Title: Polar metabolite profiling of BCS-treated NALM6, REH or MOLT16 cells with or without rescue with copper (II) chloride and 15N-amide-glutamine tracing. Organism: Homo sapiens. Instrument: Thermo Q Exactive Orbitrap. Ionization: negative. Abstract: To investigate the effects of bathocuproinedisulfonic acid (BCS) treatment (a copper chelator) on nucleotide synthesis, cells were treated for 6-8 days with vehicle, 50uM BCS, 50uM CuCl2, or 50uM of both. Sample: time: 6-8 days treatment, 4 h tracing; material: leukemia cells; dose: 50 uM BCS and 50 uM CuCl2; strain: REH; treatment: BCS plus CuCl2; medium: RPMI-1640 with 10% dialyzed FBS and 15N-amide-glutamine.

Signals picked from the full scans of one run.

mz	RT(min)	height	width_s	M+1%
128.037	0.32	4.2e5	67	-
232.925	0.39	2.0e5	3	-
166.056	0.50	4.6e5	14	-
166.056	0.83	4.8e5	5	-
232.926	0.91	2.9e5	3	-
232.926	0.96	2.1e5	3	-
166.056	1.07	4.9e5	17	-
232.926	1.14	3.5e5	3	-
154.949	1.14	3.2e5	6	-
80.965	1.20	4.8e5	28	-
166.056	1.22	4.7e5	9	-
166.056	1.48	5.0e5	12	-
416.293	1.58	2.0e5	12	71
624.942	1.58	1.7e5	11	57
773.535	1.64	2.1e5	13	-
534.303	1.65	2.3e5	12	31
836.545	1.66	8.2e5	15	52
834.531	1.66	7.2e5	15	75
838.562	1.66	6.5e5	16	52
913.582	1.66	3.3e5	13	-
393.769	1.66	2.2e5	13	-
98.398	1.66	1.8e5	15	-
788.547	1.68	1.5e6	19	44
654.304	1.68	1.4e6	13	27
883.536	1.68	1.4e6	16	60
747.520	1.68	1.0e6	16	-
812.546	1.68	7.1e5	16	50
861.551	1.68	6.6e5	16	50
786.531	1.68	6.4e5	16	-
857.520	1.68	5.1e5	16	60
911.567	1.68	3.8e5	15	-
814.561	1.68	3.7e5	13	46
945.355	1.68	3.3e5	16	63
863.565	1.68	3.3e5	18	49
434.310	1.68	2.8e5	13	27
774.543	1.68	2.5e5	22	-
775.550	1.68	2.1e5	15	-
909.551	1.68	1.6e5	12	-
484.307	1.70	7.3e5	14	31
626.272	1.70	2.1e5	13	-
